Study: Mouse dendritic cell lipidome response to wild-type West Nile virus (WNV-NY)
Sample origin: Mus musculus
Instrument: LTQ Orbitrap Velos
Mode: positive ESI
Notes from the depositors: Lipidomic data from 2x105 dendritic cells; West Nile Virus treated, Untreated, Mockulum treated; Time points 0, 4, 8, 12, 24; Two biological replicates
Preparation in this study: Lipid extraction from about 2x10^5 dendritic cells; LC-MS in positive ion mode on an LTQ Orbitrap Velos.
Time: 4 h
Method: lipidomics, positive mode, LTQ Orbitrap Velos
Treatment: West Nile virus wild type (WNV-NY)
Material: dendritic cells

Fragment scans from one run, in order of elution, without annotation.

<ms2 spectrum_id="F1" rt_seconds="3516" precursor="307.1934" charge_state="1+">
<productMz>289.1192 265.0338 167.0321 148.9595 141.1665 99.0964 71.0699</productMz>
<relInt>0.28 0.02 0.37 1.00 0.24 0.10 0.10</relInt>
</ms2>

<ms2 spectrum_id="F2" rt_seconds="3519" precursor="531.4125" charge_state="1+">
<productMz>513.3614 345.2140 291.1841 273.2018 185.1712 167.0979 123.0162 111.0841</productMz>
<relInt>0.54 1.00 0.29 0.42 0.04 0.05 0.02 0.09</relInt>
</ms2>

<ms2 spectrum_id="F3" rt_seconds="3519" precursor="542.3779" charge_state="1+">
<productMz>507.3397 277.0244 271.0508 261.0304 259.0147 255.0556 253.0398 243.0194 241.0038 230.9803 225.0081 214.9885</productMz>
<relInt>0.26 0.02 0.67 0.03 0.32 0.10 0.09 1.00 0.07 0.03 0.04 0.02</relInt>
</ms2>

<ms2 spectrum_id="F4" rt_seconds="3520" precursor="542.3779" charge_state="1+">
<productMz>525.9525 525.3043 524.3548 507.3322 506.4555 497.4635 495.2792 479.5272 477.3287 465.3245 410.2674</productMz>
<relInt>0.05 0.91 0.45 1.00 0.04 0.04 0.57 0.04 0.04 0.03 0.07</relInt>
</ms2>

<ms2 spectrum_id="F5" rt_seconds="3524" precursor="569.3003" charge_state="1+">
<productMz>551.3092 513.2378 457.1740 401.1110 312.3007 311.2973 288.9722 270.9604 263.1018</productMz>
<relInt>0.04 0.22 1.00 0.12 0.06 0.04 0.12 0.25 0.03</relInt>
</ms2>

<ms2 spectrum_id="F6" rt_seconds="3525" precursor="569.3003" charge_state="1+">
<productMz>553.3174 552.4747 551.3923 513.2028 457.1143 429.1054 312.3115 270.9390</productMz>
<relInt>0.03 0.04 0.09 1.00 0.11 0.12 0.04 0.03</relInt>
</ms2>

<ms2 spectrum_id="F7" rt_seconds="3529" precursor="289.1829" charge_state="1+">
<productMz>271.2308 260.0818 253.1613 248.0384 245.1522 233.1073 231.2596 229.0260 227.1549 225.2762 219.2331 181.1321 179.1111 163.0450</productMz>
<relInt>1.00 0.11 0.10 0.07 0.21 0.09 0.24 0.12 0.07 0.06 0.11 0.07 0.07 0.07</relInt>
</ms2>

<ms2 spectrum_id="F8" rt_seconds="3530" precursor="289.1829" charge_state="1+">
<productMz>272.2156 270.3020 261.2108 247.2962 243.3072 233.0975 231.2776 219.2543 207.1146 203.2601 199.0007 187.1797 179.1521 151.1841</productMz>
<relInt>0.32 0.24 1.00 0.37 0.34 0.25 0.65 0.92 0.28 0.25 0.28 0.28 0.26 0.26</relInt>
</ms2>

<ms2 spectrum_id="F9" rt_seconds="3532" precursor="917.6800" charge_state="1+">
<productMz>900.7366 899.4807 882.2745 861.7001 840.6207 822.9755 775.5494 643.6547 601.5558 589.5443 483.5237 470.3546 469.4280 287.0078</productMz>
<relInt>0.98 1.00 0.29 0.52 0.24 0.22 0.26 0.24 0.27 0.24 0.18 0.19 0.54 0.25</relInt>
</ms2>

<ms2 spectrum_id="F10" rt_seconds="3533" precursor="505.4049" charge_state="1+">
<productMz>491.8361 490.1362 488.3767 487.5310 478.3109 477.4675 461.4450 459.3665 449.4318 434.4211 431.3001 373.4042 249.1902 111.0661</productMz>
<relInt>0.17 0.23 0.28 1.00 0.27 0.25 0.40 0.22 0.20 0.21 0.14 0.42 0.21 0.23</relInt>
</ms2>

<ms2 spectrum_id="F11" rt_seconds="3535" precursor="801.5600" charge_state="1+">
<productMz>784.5861 783.5038 728.5538 727.7169 689.6129 672.4628 616.0925 560.1592 504.2434 219.9232 219.1209 203.1303</productMz>
<relInt>0.34 0.13 0.08 0.03 0.02 0.02 0.02 0.06 0.02 0.02 1.00 0.07</relInt>
</ms2>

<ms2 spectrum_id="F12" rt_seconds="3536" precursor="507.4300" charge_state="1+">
<productMz>271.0511 259.0147 255.0565 253.0405 243.0197 241.0035 235.0286 232.9977 230.9828 227.0244 225.0087 214.9880 123.1188 95.0865</productMz>
<relInt>0.99 0.42 0.14 0.19 1.00 0.07 0.03 0.03 0.08 0.09 0.10 0.24 0.03 0.03</relInt>
</ms2>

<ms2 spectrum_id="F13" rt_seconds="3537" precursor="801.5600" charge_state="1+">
<productMz>784.6088 783.9655 783.2086 728.5599 727.9114 560.0414 504.2337 219.1379 203.1082</productMz>
<relInt>0.19 0.11 0.03 0.06 0.02 0.03 0.04 1.00 0.04</relInt>
</ms2>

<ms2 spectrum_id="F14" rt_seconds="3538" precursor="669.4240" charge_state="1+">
<productMz>652.4246 651.8115 650.9271 649.8845 625.2844 623.8035 611.4952 340.0173 312.2652 311.2060 295.2481 284.2758 283.2375 277.1707</productMz>
<relInt>1.00 0.45 0.14 0.06 0.06 0.06 0.06 0.39 0.17 0.75 0.93 0.14 0.65 0.10</relInt>
</ms2>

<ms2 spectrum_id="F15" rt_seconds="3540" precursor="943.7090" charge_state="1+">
<productMz>926.7518 926.0543 885.6901 884.6348 883.4265 869.6190 859.2311 829.6530 827.5371 667.2661 611.3591 483.2992 469.4862 290.3463</productMz>
<relInt>0.15 0.11 0.08 0.04 0.05 0.05 0.05 0.04 0.05 0.06 0.07 1.00 0.05 0.06</relInt>
</ms2>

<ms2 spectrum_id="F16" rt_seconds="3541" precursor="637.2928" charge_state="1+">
<productMz>637.2980 618.5789 582.0053 581.2294 525.1707 450.1290 449.1456 393.0587 369.1225 367.1194 313.1584 311.0468 279.0697 257.0064</productMz>
<relInt>1.00 0.01 0.01 0.26 0.03 0.03 0.22 0.02 0.04 0.01 0.01 0.01 0.01 0.01</relInt>
</ms2>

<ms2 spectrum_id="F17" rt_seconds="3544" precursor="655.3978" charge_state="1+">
<productMz>615.0634 449.1359 393.0733 385.1632 347.1108 329.1005 311.3003 243.0293 215.0868 197.0050 159.0228 147.1177 134.8934 99.0276</productMz>
<relInt>0.07 0.06 0.14 1.00 0.70 0.66 0.10 0.06 0.13 0.79 0.15 0.12 0.06 0.31</relInt>
</ms2>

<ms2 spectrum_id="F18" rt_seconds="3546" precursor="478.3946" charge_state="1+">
<productMz>461.3727 460.5416 447.2526 433.2862 432.0537 282.2366</productMz>
<relInt>0.06 0.17 0.04 1.00 0.03 0.02</relInt>
</ms2>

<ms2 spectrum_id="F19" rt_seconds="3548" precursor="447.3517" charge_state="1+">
<productMz>307.1545 289.1480 148.9611 141.0637 99.0872 85.0710</productMz>
<relInt>0.36 1.00 0.10 0.84 0.24 0.26</relInt>
</ms2>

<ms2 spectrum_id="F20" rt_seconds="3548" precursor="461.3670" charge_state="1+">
<productMz>321.2097 307.1838 303.0672 289.1356 288.0644 155.1270 148.9593 141.0720 113.1355 99.0805</productMz>
<relInt>0.23 0.28 0.96 1.00 0.07 0.56 0.10 0.60 0.07 0.32</relInt>
</ms2>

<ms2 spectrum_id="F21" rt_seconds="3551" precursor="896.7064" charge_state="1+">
<productMz>879.3398 864.6664 838.5305 782.7975 781.6964 762.5791 732.5699 698.6827 696.3182 625.3785 612.5411 595.3038 299.3485 283.0926</productMz>
<relInt>1.00 0.84 0.73 0.80 0.41 0.39 0.58 0.51 0.49 0.40 0.66 0.38 0.54 0.66</relInt>
</ms2>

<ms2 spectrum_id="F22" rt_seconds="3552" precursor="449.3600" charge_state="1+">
<productMz>446.3978 442.1265 393.0714 344.4153 260.9771 245.1669 227.1195 222.8671 159.1153 151.0300 150.0280 149.0252 109.1033 99.0271</productMz>
<relInt>0.22 0.20 0.99 0.20 0.92 0.20 0.27 0.19 0.22 0.40 0.82 1.00 0.25 0.29</relInt>
</ms2>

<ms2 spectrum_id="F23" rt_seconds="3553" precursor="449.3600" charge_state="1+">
<productMz>431.3279 393.0495 309.1307 308.1783 291.1213 290.0940 289.0298 143.0653 142.0588 141.0367 100.0722 99.1259 86.0784 85.0594</productMz>
<relInt>0.16 0.27 0.33 0.38 0.97 1.00 0.44 0.17 0.68 0.89 0.14 0.24 0.19 0.35</relInt>
</ms2>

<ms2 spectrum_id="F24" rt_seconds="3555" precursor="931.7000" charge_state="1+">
<productMz>914.7174 913.8604 846.6320 824.2948 800.4603 793.4426 711.5635 707.8987 693.1351 669.0394 571.3832 485.1749 484.4460 273.1659</productMz>
<relInt>1.00 0.42 0.42 0.40 0.61 0.44 0.44 0.46 0.54 0.44 1.00 0.94 0.68 0.40</relInt>
</ms2>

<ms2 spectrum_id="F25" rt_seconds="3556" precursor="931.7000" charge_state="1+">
<productMz>921.6271 919.6609 914.7875 913.9434 901.1528 893.4515 886.0812 871.9061 782.1204 485.4326 484.3713 471.3769 470.3870 286.9948</productMz>
<relInt>0.44 1.00 0.54 0.71 0.57 0.48 0.41 0.72 0.43 0.55 0.99 0.90 0.60 0.50</relInt>
</ms2>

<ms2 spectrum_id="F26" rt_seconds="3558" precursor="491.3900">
<productMz>483.0342 474.3356 473.4743 462.2838 455.1660 449.1805 447.3339 446.4619 431.3655 419.3213 283.2375 255.2568 237.1815 181.1797</productMz>
<relInt>0.11 0.22 1.00 0.06 0.21 0.06 0.16 0.26 0.16 0.21 0.16 0.15 0.08 0.06</relInt>
</ms2>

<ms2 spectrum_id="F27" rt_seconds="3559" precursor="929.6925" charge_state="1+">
<productMz>913.0455 911.2230 887.8705 871.7609 844.5327 843.4619 841.6936 825.7833 740.5736 727.5862 700.3562 483.4035 469.3690 319.3145</productMz>
<relInt>0.04 0.05 0.10 0.08 0.04 0.05 0.10 0.04 0.07 0.04 0.05 1.00 0.80 0.04</relInt>
</ms2>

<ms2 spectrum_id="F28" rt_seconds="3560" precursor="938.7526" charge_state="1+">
<productMz>921.0931 920.3997 895.5632 807.6880 720.2969 696.7428 685.4175 663.5244 659.5388 602.2830 502.5422 482.3476 446.5375 375.2579</productMz>
<relInt>0.32 1.00 0.28 0.32 0.32 0.35 0.25 0.37 0.31 0.51 0.25 0.42 0.30 0.50</relInt>
</ms2>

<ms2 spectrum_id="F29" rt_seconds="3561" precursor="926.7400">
<productMz>909.8561 908.6993 880.8009 866.4653 864.8265 839.7157 801.2169 788.7937 761.6189 683.0355 637.3169 628.7797 490.7856 369.1117</productMz>
<relInt>0.21 1.00 0.19 0.15 0.16 0.37 0.22 0.20 0.48 0.17 0.15 0.25 0.20 0.27</relInt>
</ms2>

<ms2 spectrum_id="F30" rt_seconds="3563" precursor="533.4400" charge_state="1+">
<productMz>516.3809 515.4649 498.3035 488.4497 475.4965 473.4331 347.1732 346.3054 311.3865 307.2483 293.2319 292.1882 275.2559 274.2174</productMz>
<relInt>0.21 1.00 0.07 0.12 0.08 0.12 0.34 0.15 0.07 0.08 0.17 0.09 0.07 0.07</relInt>
</ms2>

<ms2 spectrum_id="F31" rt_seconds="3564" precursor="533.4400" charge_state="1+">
<productMz>522.0030 517.3367 516.4467 515.4391 514.5028 488.3436 475.4816 473.4072 461.4054 347.1382 307.3102 293.3029 275.2452 235.2321</productMz>
<relInt>0.07 0.07 0.14 1.00 0.07 0.12 0.12 0.08 0.10 0.28 0.08 0.10 0.08 0.07</relInt>
</ms2>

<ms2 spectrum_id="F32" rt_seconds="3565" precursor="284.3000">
<productMz>267.2102 266.2000 256.2353 249.2301 239.2404 224.1399 223.1216 183.1320 172.1421 166.1629 158.1134 129.0138 116.0879 88.1094</productMz>
<relInt>1.00 0.31 0.36 0.30 0.07 0.05 0.05 0.03 0.08 0.03 0.42 0.03 0.03 0.04</relInt>
</ms2>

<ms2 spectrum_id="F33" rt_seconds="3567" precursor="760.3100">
<productMz>760.3096 508.0251 314.3086 184.0753</productMz>
<relInt>1.00 0.02 0.41 0.35</relInt>
</ms2>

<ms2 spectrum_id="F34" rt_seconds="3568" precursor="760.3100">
<productMz>742.6781 676.2145 619.5734 575.5983 564.1935 550.1099 520.0478 508.1159 476.1610 315.2731 314.3200 268.2660 184.0184</productMz>
<relInt>0.05 0.03 0.04 0.08 0.03 0.04 0.04 0.25 0.03 0.08 1.00 0.04 0.62</relInt>
</ms2>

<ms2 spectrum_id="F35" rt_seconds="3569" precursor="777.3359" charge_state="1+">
<productMz>760.6482 759.8129 758.8774 746.8982 731.7589 717.3948 715.9828 609.4005 581.3129 506.3853 491.3519 391.4197 390.2629 387.3207</productMz>
<relInt>0.23 1.00 0.53 0.13 0.20 0.20 0.16 0.19 0.11 0.14 0.13 0.17 0.35 0.24</relInt>
</ms2>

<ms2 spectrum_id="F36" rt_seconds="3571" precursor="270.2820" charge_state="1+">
<productMz>253.2100 252.2075 238.1631 228.9435 215.1273 212.1951 200.0954 181.1323 158.1077 111.1197</productMz>
<relInt>0.07 0.21 0.04 0.03 0.03 0.02 0.06 0.04 1.00 0.04</relInt>
</ms2>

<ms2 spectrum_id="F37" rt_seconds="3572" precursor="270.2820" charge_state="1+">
<productMz>253.1613 252.1841 238.2760 235.2907 229.9067 228.2092 210.2007 159.1385 158.1620</productMz>
<relInt>0.09 0.21 0.02 0.03 0.02 0.06 0.06 0.04 1.00</relInt>
</ms2>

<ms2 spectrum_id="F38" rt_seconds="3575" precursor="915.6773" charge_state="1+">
<productMz>897.2448 887.6971 884.2313 883.4623 843.8127 760.6499 736.0188 709.9995 687.3669 634.7980 619.5558 469.3819 445.3498 310.0751</productMz>
<relInt>0.03 0.02 0.03 0.05 0.04 0.03 0.04 0.03 0.03 0.03 0.03 1.00 0.06 0.04</relInt>
</ms2>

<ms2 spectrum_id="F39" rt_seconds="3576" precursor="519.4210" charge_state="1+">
<productMz>502.4439 501.4282 491.5629 474.4762 461.4272 460.3599 396.2638 363.3172 290.2634 285.2195 278.3281 267.1942 262.2540 256.0753</productMz>
<relInt>0.30 1.00 0.09 0.09 0.13 0.13 0.05 0.05 0.07 0.08 0.07 0.08 0.08 0.10</relInt>
</ms2>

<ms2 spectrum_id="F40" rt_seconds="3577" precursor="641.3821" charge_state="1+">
<productMz>624.4548 623.6118 622.7510 599.2813 596.4461 595.1915 567.5161 483.4099 417.2854 284.2088 283.3223 267.2996 255.3058 195.0910</productMz>
<relInt>0.60 0.69 0.23 0.07 0.09 0.07 0.10 0.08 0.07 0.23 0.43 0.26 0.10 1.00</relInt>
</ms2>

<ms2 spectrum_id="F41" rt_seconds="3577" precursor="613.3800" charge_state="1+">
<productMz>557.3142 501.2513 500.2480 499.2452 445.1882 444.1847 443.1815 389.1235 388.1222</productMz>
<relInt>0.08 1.00 0.49 0.06 0.28 0.21 0.05 0.02 0.03</relInt>
</ms2>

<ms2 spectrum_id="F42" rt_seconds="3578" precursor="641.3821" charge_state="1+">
<productMz>632.9208 624.4199 623.6019 597.5511 595.6965 583.4808 581.3811 527.5894 495.4586 483.4984 447.5278 311.3493 283.2830 195.0533</productMz>
<relInt>0.06 0.48 0.59 0.05 0.05 0.13 0.09 0.07 0.06 0.05 0.09 0.10 0.25 1.00</relInt>
</ms2>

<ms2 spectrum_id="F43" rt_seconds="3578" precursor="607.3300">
<productMz>607.3278 551.2664 495.1999 494.1997 337.1861 336.1842 299.1330 298.1319 297.1290 281.1233 280.1205 279.1172 241.0645 224.0586</productMz>
<relInt>1.00 0.03 0.02 0.02 0.02 0.02 0.02 0.03 0.02 0.08 0.16 0.11 0.02 0.01</relInt>
</ms2>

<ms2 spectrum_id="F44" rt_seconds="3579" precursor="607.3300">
<productMz>551.2882 550.3271 495.2250 494.2579 337.1803 336.2001 335.1859 298.1315 281.1056 280.1201 279.0995 273.2164 272.2063 271.1984</productMz>
<relInt>1.00 0.37 0.32 0.15 0.51 0.65 0.37 0.13 0.19 0.37 0.31 0.23 0.28 0.19</relInt>
</ms2>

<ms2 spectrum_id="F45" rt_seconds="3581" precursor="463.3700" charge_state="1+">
<productMz>463.3683 446.1661 445.4293 351.2257 305.1921 304.1610 303.3600 291.1762 290.1730 289.2200 156.1735 155.0893 141.0797 85.1106</productMz>
<relInt>0.72 0.43 1.00 0.79 0.78 0.81 0.37 0.72 0.88 0.49 0.40 0.49 0.56 0.37</relInt>
</ms2>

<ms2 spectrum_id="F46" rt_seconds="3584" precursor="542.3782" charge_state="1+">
<productMz>507.3408 374.8593 271.0511 261.0292 259.0148 255.0559 253.0407 243.0197 241.0045 230.9836 225.0089 214.9875</productMz>
<relInt>0.12 0.03 0.67 0.03 0.30 0.11 0.10 1.00 0.06 0.02 0.06 0.04</relInt>
</ms2>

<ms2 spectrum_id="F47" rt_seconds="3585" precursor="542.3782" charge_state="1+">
<productMz>525.3712 524.4607 507.3403 495.3151 486.4875 477.3094 465.3737 410.2832</productMz>
<relInt>1.00 0.41 0.86 0.50 0.03 0.05 0.08 0.07</relInt>
</ms2>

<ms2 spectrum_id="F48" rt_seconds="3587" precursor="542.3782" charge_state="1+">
<productMz>525.3226 524.3478 507.9395 507.3167 495.3043 486.4087 477.2903 465.3633 410.2595</productMz>
<relInt>1.00 0.42 0.03 0.82 0.49 0.03 0.04 0.07 0.06</relInt>
</ms2>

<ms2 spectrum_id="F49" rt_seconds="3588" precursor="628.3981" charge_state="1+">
<productMz>611.6439 610.6799 609.6283 395.4034 344.4146 343.2793 342.3143 341.2792 270.2236 269.2105 204.2105 203.1875</productMz>
<relInt>0.03 0.05 0.03 0.02 0.02 0.04 0.64 1.00 0.04 0.06 0.02 0.04</relInt>
</ms2>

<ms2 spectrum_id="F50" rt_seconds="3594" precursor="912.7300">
<productMz>895.7644 894.5630 877.9027 853.0699 757.6694 698.9567 675.5521 668.2893 652.6466 651.5891 650.7288 599.7952 506.0197 436.2080</productMz>
<relInt>0.36 0.37 0.14 0.23 0.19 0.16 0.24 0.12 1.00 0.22 0.72 0.14 0.23 0.18</relInt>
</ms2>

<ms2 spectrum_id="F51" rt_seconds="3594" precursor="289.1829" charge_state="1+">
<productMz>271.2065 224.9677 174.9164 172.9750 162.9762 125.0002 106.0871 106.0789 92.9541</productMz>
<relInt>0.61 0.97 0.84 0.84 0.65 0.82 1.00 0.45 0.49</relInt>
</ms2>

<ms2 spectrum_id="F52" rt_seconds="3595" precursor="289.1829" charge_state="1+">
<productMz>271.2625 248.0292 247.2989 245.9775 245.2470 229.0778 228.2341 227.2277 217.1107 207.0605 201.1142 145.0498 121.1095 113.0355</productMz>
<relInt>1.00 0.06 0.13 0.05 0.12 0.07 0.05 0.05 0.06 0.07 0.04 0.05 0.05 0.06</relInt>
</ms2>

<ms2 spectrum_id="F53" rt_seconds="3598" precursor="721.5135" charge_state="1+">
<productMz>704.7034 703.6283 663.6490 661.5135 635.4699 597.5471 595.4828 563.4899 509.6886 451.7903 429.2133 415.3971 185.1440 184.1699</productMz>
<relInt>0.32 1.00 0.18 0.27 0.14 0.21 0.12 0.15 0.11 0.11 0.15 0.28 0.11 0.43</relInt>
</ms2>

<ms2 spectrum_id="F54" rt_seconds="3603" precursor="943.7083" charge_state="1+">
<productMz>925.7367 918.6418 908.9115 883.7782 841.5908 687.2217 639.2818 631.6941 600.7362 513.4448 497.4525 483.5243 469.4943 232.9540</productMz>
<relInt>0.42 0.30 0.15 0.47 0.23 0.13 0.18 0.12 0.13 0.12 1.00 0.85 0.59 0.17</relInt>
</ms2>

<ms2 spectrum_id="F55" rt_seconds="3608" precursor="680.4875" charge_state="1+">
<productMz>672.5800 663.5742 662.5517 652.5944 645.1798 635.6353 627.0822 624.3325 621.4310 620.5738 606.5991 502.8074 486.9999 369.3740</productMz>
<relInt>0.04 0.15 1.00 0.05 0.11 0.05 0.10 0.33 0.05 0.06 0.06 0.04 0.04 0.05</relInt>
</ms2>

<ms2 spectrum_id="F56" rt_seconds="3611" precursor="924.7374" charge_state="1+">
<productMz>907.6422 906.5869 889.6096 867.2731 839.4999 819.6200 812.3234 725.4066 623.5363 581.5342 577.7142 543.5351 311.2955 285.2876</productMz>
<relInt>0.26 1.00 0.27 0.39 0.41 0.45 0.62 0.36 0.28 0.23 0.34 0.18 0.39 0.23</relInt>
</ms2>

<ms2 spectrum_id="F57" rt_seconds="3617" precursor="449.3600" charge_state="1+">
<productMz>449.3585 431.3964 309.1697 308.1291 307.3185 291.1262 290.1302 289.1754 149.0332 143.1203 142.0901 141.0857 99.0836 85.1043</productMz>
<relInt>0.24 0.15 0.36 0.26 0.09 0.95 1.00 0.44 0.10 0.18 0.59 0.84 0.24 0.33</relInt>
</ms2>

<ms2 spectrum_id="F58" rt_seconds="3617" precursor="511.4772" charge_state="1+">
<productMz>472.9920 437.3308 432.2364 428.1372 381.3713 359.0284 329.1754 231.0038 204.9416 161.1071 113.8990 97.1016 95.8759 94.9967</productMz>
<relInt>0.64 0.52 0.55 0.53 0.50 0.50 1.00 0.71 0.58 0.55 0.58 0.75 0.54 0.51</relInt>
</ms2>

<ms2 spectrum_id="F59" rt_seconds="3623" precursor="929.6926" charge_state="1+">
<productMz>886.7913 881.8810 826.6713 814.0461 769.6959 757.5925 737.7020 633.7032 569.1634 501.5887 483.3646 482.3519 469.3746 215.1693</productMz>
<relInt>0.10 0.13 0.10 0.12 0.08 0.13 0.09 0.21 0.09 0.15 1.00 0.18 0.77 0.09</relInt>
</ms2>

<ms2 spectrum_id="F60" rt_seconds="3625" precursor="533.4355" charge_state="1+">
<productMz>525.1605 516.3850 515.5704 514.7021 497.4036 488.3499 475.5214 473.4737 461.3703 447.8206 393.3038 347.3143 346.3034 253.1226</productMz>
<relInt>0.19 0.21 1.00 0.13 0.09 0.09 0.13 0.08 0.13 0.07 0.24 0.18 0.09 0.15</relInt>
</ms2>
